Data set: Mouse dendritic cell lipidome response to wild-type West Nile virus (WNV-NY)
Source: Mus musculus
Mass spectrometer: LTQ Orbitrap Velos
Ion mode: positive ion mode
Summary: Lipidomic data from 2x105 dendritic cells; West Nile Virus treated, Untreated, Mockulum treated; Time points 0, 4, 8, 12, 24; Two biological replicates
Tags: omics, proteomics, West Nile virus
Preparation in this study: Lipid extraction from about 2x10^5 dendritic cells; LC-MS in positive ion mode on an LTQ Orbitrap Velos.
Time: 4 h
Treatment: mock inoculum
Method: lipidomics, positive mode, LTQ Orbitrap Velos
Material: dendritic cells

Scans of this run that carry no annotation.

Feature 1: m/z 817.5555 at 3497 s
#m/e, I
219.1534, 285
470.2204, 229
526.2926, 291
576.2900, 59
582.2916, 111
632.3369, 337
688.3961, 999
744.4329, 127
772.5157, 285

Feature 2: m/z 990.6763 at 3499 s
#m/e, I
205.1249, 49
219.1766, 380
323.1519, 85
471.2060, 999
527.2693, 565
563.2330, 271
583.3326, 590
619.3077, 73
637.2723, 70
639.3951, 168
675.3627, 100
695.4593, 168
731.4279, 85

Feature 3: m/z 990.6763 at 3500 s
#m/e, I
471.2284, 306
527.3105, 179
563.3011, 65
583.3917, 234
619.3698, 45
636.1099, 54
637.2524, 999
637.9082, 46
675.4366, 55
693.1750, 790
694.1874, 46
695.5507, 55
731.4692, 52
749.3242, 300
805.4800, 55

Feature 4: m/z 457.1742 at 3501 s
#m/e, I
345.0480, 355
401.1111, 999
457.1746, 987

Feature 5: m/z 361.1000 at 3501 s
#m/e, I
147.0293, 193
165.0223, 112
210.9827, 72
223.0660, 86
279.1298, 334
305.0445, 999
305.6876, 43
331.1179, 178
343.3315, 182

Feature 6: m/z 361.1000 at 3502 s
#m/e, I
146.9716, 170
159.0741, 46
165.0015, 116
210.9484, 72
215.1891, 50
223.0231, 79
279.0905, 319
304.9716, 999
331.0885, 168
343.2488, 176

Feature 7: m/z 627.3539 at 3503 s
#m/e, I
269.2334, 48
339.3538, 83
340.3342, 80
341.3368, 999
342.3174, 314
343.3805, 84
345.3162, 59
419.1810, 69
420.1729, 81
571.2852, 93
609.7206, 104
610.6154, 144

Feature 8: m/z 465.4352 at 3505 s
#m/e, I
357.4034, 112
375.4228, 462
392.7780, 42
393.4327, 999
411.4178, 118
447.4916, 498

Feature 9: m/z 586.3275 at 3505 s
#m/e, I
274.2750, 53
301.3014, 231
302.2983, 128
304.3801, 61
305.3356, 151
309.3381, 206
319.3495, 121
322.3110, 55
324.3253, 95
327.3743, 67
474.2882, 250
488.3706, 199
514.6129, 129
530.4238, 999
540.6604, 87
543.0798, 51
550.5179, 66
551.6115, 69
558.7365, 86
567.5847, 147
568.6193, 809
569.6403, 542

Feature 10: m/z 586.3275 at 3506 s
#m/e, I
302.3315, 107
304.3221, 118
310.3215, 126
311.3629, 65
322.2962, 87
328.3156, 52
329.3590, 61
424.4455, 45
457.5421, 46
474.3777, 106
479.4238, 49
488.2417, 170
502.7434, 48
514.5302, 124
523.4804, 58
526.5363, 100
530.4554, 999
541.5975, 93
551.6614, 58
567.6597, 223
568.5936, 603
569.5490, 311

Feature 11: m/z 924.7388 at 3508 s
#m/e, I
212.7586, 165
289.8333, 213
364.0053, 177
377.6884, 183
380.2274, 163
419.2172, 167
421.1824, 198
468.8779, 165
488.2418, 589
497.7524, 164
525.8936, 186
539.8859, 182
572.8658, 192
609.6119, 177
706.4136, 999
747.0425, 174
750.5807, 166
785.1727, 173
865.8789, 162
892.6130, 161

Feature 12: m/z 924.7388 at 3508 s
#m/e, I
488.2856, 199
706.4727, 999
707.4666, 105
906.7290, 59

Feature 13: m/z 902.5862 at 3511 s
#m/e, I
355.3014, 99
376.3048, 58
379.1749, 64
415.2171, 92
454.8052, 68
486.3985, 130
487.4648, 70
542.4320, 254
550.2461, 495
601.6495, 97
602.5514, 60
603.6121, 999
605.7224, 80
609.5400, 60
642.4840, 68
736.7062, 65
790.6707, 61
842.4559, 95
846.4414, 406
884.0819, 86
884.7366, 363
885.7056, 479

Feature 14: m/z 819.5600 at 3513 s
#m/e, I
183.9982, 149
219.1099, 193
220.1451, 138
470.2535, 90
471.2577, 203
472.3441, 126
526.3378, 94
527.3502, 239
528.3345, 203
578.3336, 96
583.4135, 98
633.4001, 206
634.3560, 303
678.6008, 109
688.7642, 94
689.4851, 455
690.4086, 999
745.6746, 90
746.5715, 184
774.5641, 306
801.5684, 216
802.5477, 116

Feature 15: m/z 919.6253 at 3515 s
#m/e, I
369.2264, 427
387.3995, 60
433.2533, 96
474.3400, 185
488.3687, 292
504.3032, 999
534.3063, 67
552.1865, 73
568.2694, 309
605.5151, 64
637.6516, 64
638.4963, 113
702.6848, 69
712.4319, 59
713.4596, 75
737.6958, 64
807.3184, 75
863.5912, 577
864.6450, 113
884.7229, 79
901.7528, 290
902.5953, 98

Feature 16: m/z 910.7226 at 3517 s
#m/e, I
223.1759, 216
255.1186, 191
283.0916, 746
339.1915, 301
447.1859, 205
493.6701, 186
494.4729, 256
504.4076, 557
548.3677, 311
575.7662, 208
638.1919, 658
650.6405, 731
654.5386, 318
692.6461, 353
760.0518, 244
839.0920, 206
852.7120, 244
854.5614, 510
872.7990, 201
875.7195, 999
878.9584, 462
892.7072, 890

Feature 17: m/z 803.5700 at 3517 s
#m/e, I
176.8020, 58
176.8421, 59
183.1836, 63
184.0754, 868
219.1765, 999
220.1799, 594
221.1824, 132
226.0275, 68
334.8036, 60
335.9520, 57
399.9535, 63
499.2211, 108
546.2740, 72
555.2821, 102
587.3707, 60
619.4251, 61

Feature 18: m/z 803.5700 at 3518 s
#m/e, I
203.1194, 89
204.1645, 44
219.1398, 999
220.1275, 819
221.2386, 240
561.3521, 45
674.4005, 44
729.2690, 44
729.9125, 43
730.6040, 118
784.5990, 87
785.9246, 276
786.5939, 362

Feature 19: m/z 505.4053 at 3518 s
#m/e, I
281.2261, 41
433.4291, 122
449.3612, 45
450.2411, 61
478.3771, 40
487.4594, 999
488.3769, 360
489.1869, 57

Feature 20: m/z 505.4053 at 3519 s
#m/e, I
281.2847, 44
407.3662, 45
433.5163, 110
449.4551, 111
487.5089, 999
488.4122, 322

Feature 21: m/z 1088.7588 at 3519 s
#m/e, I
462.1584, 639
477.4742, 388
500.3796, 742
528.2478, 356
532.6476, 375
611.3916, 413
633.5520, 482
672.6923, 500
684.3643, 347
783.7933, 356
807.5553, 505
809.4242, 610
879.7665, 420
948.9674, 380
979.8274, 689
1007.6035, 386
1015.1997, 491
1040.8834, 423
1043.1337, 538
1053.6309, 446
1070.8077, 709
1071.4784, 999

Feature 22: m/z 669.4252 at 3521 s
#m/e, I
295.3191, 458
340.0330, 213
611.5748, 210
613.5452, 59
624.3332, 42
633.5272, 51
634.6848, 44
650.6286, 92
652.1696, 999

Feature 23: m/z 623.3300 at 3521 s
#m/e, I
117.0113, 999
147.0222, 139
147.1186, 50
159.0224, 92
165.0330, 176
210.9941, 46
211.0540, 87
215.0855, 161
229.0048, 78
305.0371, 50
323.1805, 138
331.0895, 138
353.1912, 287
361.1005, 511
371.2021, 112
387.1527, 221
417.1634, 864
433.1585, 87
434.1620, 139
511.1973, 67
623.3253, 450

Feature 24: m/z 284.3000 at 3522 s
#m/e, I
186.2326, 57
247.2826, 79
248.2443, 194
249.2573, 437
266.2127, 299
267.2584, 999

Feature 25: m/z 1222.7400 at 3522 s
#m/e, I
443.1830, 93
444.1844, 43
499.2449, 999
500.2475, 659
555.3077, 597
556.3109, 420
611.3704, 97
612.3740, 131

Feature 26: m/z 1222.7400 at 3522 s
#m/e, I
443.2490, 41
499.3024, 410
500.2833, 218
555.3473, 310
556.3451, 244
611.4164, 999
612.4231, 831

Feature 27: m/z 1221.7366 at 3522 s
#m/e, I
443.1815, 207
499.2450, 999
555.3073, 156

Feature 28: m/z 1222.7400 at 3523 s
#m/e, I
443.2737, 43
499.2854, 394
500.3047, 240
555.3539, 336
556.3660, 235
611.4213, 999
612.4084, 850

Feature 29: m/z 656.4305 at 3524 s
#m/e, I
443.1819, 43
499.2453, 999
555.3083, 876
611.3712, 250

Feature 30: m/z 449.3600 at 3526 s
#m/e, I
85.1204, 250
141.1075, 488
142.1411, 469
143.1861, 122
149.0762, 90
151.1230, 46
289.1274, 313
290.1705, 629
291.1701, 657
307.2200, 55
308.1966, 139
309.1637, 257
393.0997, 272
395.4577, 45
413.4327, 127
430.4702, 200
431.4767, 999
432.3555, 53

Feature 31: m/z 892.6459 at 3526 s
#m/e, I
476.4088, 167
479.5257, 152
493.8091, 133
549.4437, 138
599.5835, 136
611.4924, 248
619.7366, 133
621.6803, 333
626.6752, 372
633.5846, 357
637.6184, 310
674.4940, 159
680.4183, 633
686.5331, 168
692.5220, 227
780.5273, 183
836.6614, 999
849.2329, 137
857.7328, 322
860.7644, 228
874.8726, 414
875.8381, 849

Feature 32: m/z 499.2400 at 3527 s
#m/e, I
311.0870, 52
367.1505, 103
387.1193, 800
388.1229, 134
443.1823, 999
444.1859, 211
499.2458, 490

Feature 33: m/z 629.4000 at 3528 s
#m/e, I
290.3199, 63
341.2992, 369
342.3489, 340
343.3036, 106
345.3399, 132
346.2837, 68
347.3235, 63
348.3221, 96
350.2610, 87
377.3420, 217
390.4513, 242
395.4189, 96
404.4474, 220
418.4224, 128
461.4183, 203
475.5234, 138
557.5032, 103
573.5671, 144
594.6414, 264
610.5797, 166
611.5662, 612
612.6007, 999

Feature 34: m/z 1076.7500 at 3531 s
#m/e, I
293.1985, 44
334.1030, 68
465.4168, 88
525.4948, 71
568.9456, 45
642.5372, 56
644.3859, 69
651.5770, 999
795.9728, 70
798.6819, 56
810.4423, 43
821.3674, 50
858.6250, 74
868.6138, 50
1002.7899, 103
1016.9854, 65
1020.5427, 122
1041.8397, 73
1044.6980, 73
1047.1343, 55
1059.6947, 90
1067.2872, 70

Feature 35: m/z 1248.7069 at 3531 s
#m/e, I
487.3027, 132
626.5112, 145
647.3773, 233
693.5281, 184
735.7977, 233
816.5254, 138
843.9354, 132
857.7758, 291
870.6443, 146
887.7017, 267
942.7301, 138
958.0302, 271
969.7290, 109
990.7260, 145
1027.6487, 135
1158.3682, 267
1176.2283, 116
1191.9973, 136
1192.9952, 999
1205.7246, 291
1219.9530, 109
1230.6371, 149

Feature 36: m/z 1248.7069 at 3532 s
#m/e, I
490.3712, 352
548.2809, 999
618.4485, 147
636.5214, 303
640.5183, 571
642.4673, 217
646.1500, 266
648.0994, 567
671.8883, 160
751.6141, 214
772.5302, 221
791.4446, 198
792.4144, 266
800.6653, 228
805.5580, 193
884.9574, 263
1035.5540, 574
1036.6825, 329
1163.7213, 400
1188.8270, 205
1192.7152, 754
1231.9515, 277

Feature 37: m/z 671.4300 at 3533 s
#m/e, I
295.2611, 108
297.3203, 58
311.2704, 437
312.2713, 208
611.5352, 114
612.4539, 999
613.4106, 55
615.4287, 103
652.8145, 68
653.7949, 377
654.5282, 309

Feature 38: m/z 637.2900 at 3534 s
#m/e, I
369.1939, 59
371.0821, 70
449.1766, 398
525.2507, 79
581.3267, 999

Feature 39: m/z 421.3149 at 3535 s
#m/e, I
365.3038, 350
366.2195, 47
385.3739, 246
402.4637, 51
403.4370, 999
404.3766, 131

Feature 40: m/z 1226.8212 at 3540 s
#m/e, I
687.3789, 241
743.4667, 431
799.4218, 229
837.5619, 235
840.5923, 240
841.6423, 179
855.5399, 190
866.5399, 256
895.7229, 276
897.5989, 628
911.6338, 287
949.6641, 259
967.5515, 438
1005.6388, 446
1023.6970, 298
1061.6366, 416
1079.6556, 336
1117.8793, 464
1135.7114, 165
1163.9098, 999
1173.9165, 303
1191.9264, 252

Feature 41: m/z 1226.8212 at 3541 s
#m/e, I
687.2856, 382
743.1726, 457
799.4431, 236
837.5104, 308
840.6346, 185
841.6509, 357
873.5397, 221
895.6874, 300
897.7228, 590
911.6351, 350
949.5219, 182
967.6589, 396
1005.6277, 465
1022.9636, 181
1023.6981, 478
1061.6276, 754
1079.4944, 381
1117.6927, 698
1163.8531, 999
1173.8353, 164
1191.9054, 315
1208.8613, 204

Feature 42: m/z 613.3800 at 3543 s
#m/e, I
444.1852, 52
445.1870, 52
499.2390, 61
500.2477, 510
501.2509, 999
556.3104, 141
557.3146, 677
613.3783, 148

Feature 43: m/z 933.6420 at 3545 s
#m/e, I
312.2939, 190
537.6208, 113
547.4310, 96
576.6837, 137
603.3114, 180
628.6064, 186
636.6484, 118
639.4304, 96
640.5070, 219
659.6237, 243
673.6890, 157
692.4368, 128
715.5134, 138
770.5646, 233
821.6448, 213
873.5115, 141
877.6832, 999
887.6935, 97
897.5270, 189
915.8055, 946
916.9260, 194
925.3721, 203

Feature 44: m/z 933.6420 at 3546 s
#m/e, I
369.2887, 168
479.8191, 82
488.7674, 85
547.6392, 105
553.3989, 87
603.5676, 98
631.5243, 89
647.5344, 74
659.4889, 214
660.8068, 95
692.3101, 188
693.4987, 91
708.7036, 71
715.5895, 209
794.6970, 72
815.5614, 90
877.6813, 999
878.6426, 73
898.7875, 116
901.9325, 123
915.7738, 694
916.7014, 243

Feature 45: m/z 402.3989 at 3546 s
#m/e, I
120.0222, 999
138.0329, 263
163.0555, 86
181.8178, 92
209.0382, 925
220.1801, 102
223.0547, 145
252.0218, 339
283.2674, 351
285.7806, 85
295.1130, 107
338.1546, 188
339.1595, 115
346.0493, 156
347.0459, 289
354.9184, 105
385.8496, 100
385.8918, 88

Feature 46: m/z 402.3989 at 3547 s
#m/e, I
136.0350, 80
174.1691, 94
178.1530, 76
187.1197, 173
223.1920, 89
247.1782, 151
248.2270, 269
250.2169, 135
252.0963, 672
255.1703, 75
261.2773, 103
262.2047, 156
272.1793, 78
283.3358, 717
290.2494, 103
301.2059, 120
304.2818, 183
338.2944, 447
346.1471, 957
347.1453, 462
360.2098, 255
384.3955, 999

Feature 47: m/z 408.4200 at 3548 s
#m/e, I
111.0803, 48
135.1472, 41
144.1426, 999
198.1955, 65
212.2578, 100
226.1830, 104
240.2533, 205
247.2072, 208
268.2454, 196
296.2489, 212
310.2939, 203
324.3682, 169
338.3648, 185
352.3924, 185
390.3749, 282
391.4633, 423

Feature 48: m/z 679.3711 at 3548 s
#m/e, I
184.0753, 999
185.0793, 131
511.2715, 47
549.3192, 136
605.3831, 126
679.3737, 48

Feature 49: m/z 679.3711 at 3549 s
#m/e, I
184.0381, 400
185.0549, 58
567.4128, 110
605.4595, 96
607.4858, 150
623.4529, 603
624.1387, 42
661.4716, 999
662.4629, 119

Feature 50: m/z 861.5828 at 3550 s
#m/e, I
184.0752, 795
185.0787, 67
219.1763, 75
283.0229, 62
314.3082, 561
315.3118, 999
316.3167, 116

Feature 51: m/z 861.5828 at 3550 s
#m/e, I
219.2262, 62
362.1738, 44
552.3821, 478
580.5164, 51
770.5763, 999
797.9944, 47
798.6178, 125
805.4751, 114
843.7249, 74
844.6466, 44

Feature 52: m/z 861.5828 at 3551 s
#m/e, I
219.1339, 72
362.1221, 64
552.3339, 426
580.4546, 58
770.5271, 999
798.3473, 238
805.3345, 137
843.6000, 62
844.7089, 66

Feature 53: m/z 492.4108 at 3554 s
#m/e, I
228.2315, 57
282.2749, 107
447.3480, 999
474.4980, 103

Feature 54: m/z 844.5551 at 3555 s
#m/e, I
107.0504, 51
135.0819, 177
149.0977, 168
163.1135, 136
184.0754, 61
191.1452, 153
219.1767, 999
247.2085, 43
278.1166, 93
334.1800, 160
408.2173, 619
552.3488, 73
626.3870, 66
770.5186, 177

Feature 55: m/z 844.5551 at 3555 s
#m/e, I
219.1122, 46
241.0793, 94
408.2220, 303
486.1699, 66
498.2614, 203
514.2232, 65
526.2522, 125
552.3396, 41
554.3558, 46
592.2084, 42
620.2991, 774
626.4014, 999
676.3533, 53
770.5793, 268
787.3687, 45
788.4229, 66
809.6959, 55

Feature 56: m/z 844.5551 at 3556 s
#m/e, I
219.1102, 52
241.1016, 82
408.2369, 276
486.2137, 61
498.2321, 214
514.2102, 76
526.2772, 143
619.3390, 44
620.3123, 765
626.3997, 999
676.3529, 46
770.5636, 293
788.4119, 80
809.7130, 55

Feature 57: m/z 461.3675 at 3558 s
#m/e, I
141.0797, 687
149.0540, 117
289.1076, 999
303.1418, 965
307.2233, 323
321.2968, 267
415.4582, 44

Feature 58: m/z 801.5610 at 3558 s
#m/e, I
203.0685, 46
219.1029, 999
728.4377, 79
783.9181, 111
784.6118, 212

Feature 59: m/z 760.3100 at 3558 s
#m/e, I
184.0755, 965
314.3089, 999
760.3104, 734

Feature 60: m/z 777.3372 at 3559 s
#m/e, I
184.0451, 206
364.3883, 189
385.3519, 114
386.4001, 120
387.3270, 206
388.3854, 235
390.2672, 540
391.3394, 331
392.2994, 340
393.3991, 218
417.2618, 52
622.4703, 57
635.9921, 105
636.7709, 148
717.7162, 198
718.4886, 76
719.6852, 90
720.6428, 89
721.5919, 112
758.7566, 123
759.5272, 482
760.3781, 999

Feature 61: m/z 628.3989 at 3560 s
#m/e, I
171.1256, 45
173.0998, 50
203.2197, 66
243.3001, 43
269.2595, 65
271.3349, 49
313.2705, 45
339.3339, 228
340.3292, 122
341.3076, 999
342.3174, 538
343.2943, 53
344.3855, 56
371.3359, 44
388.3574, 49
565.6017, 45
572.4292, 73
592.4865, 71
593.5709, 91
609.8585, 102
610.6224, 303
611.5762, 418

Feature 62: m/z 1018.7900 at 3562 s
#m/e, I
555.3865, 152
611.3682, 999
651.5935, 61
928.6549, 129
962.6080, 50

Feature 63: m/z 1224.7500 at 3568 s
#m/e, I
499.3187, 234
500.2886, 389
501.2928, 213
502.3091, 70
555.3495, 142
556.3413, 305
557.3474, 262
558.3390, 66
611.4077, 430
612.4008, 999
613.4117, 992
614.3873, 302
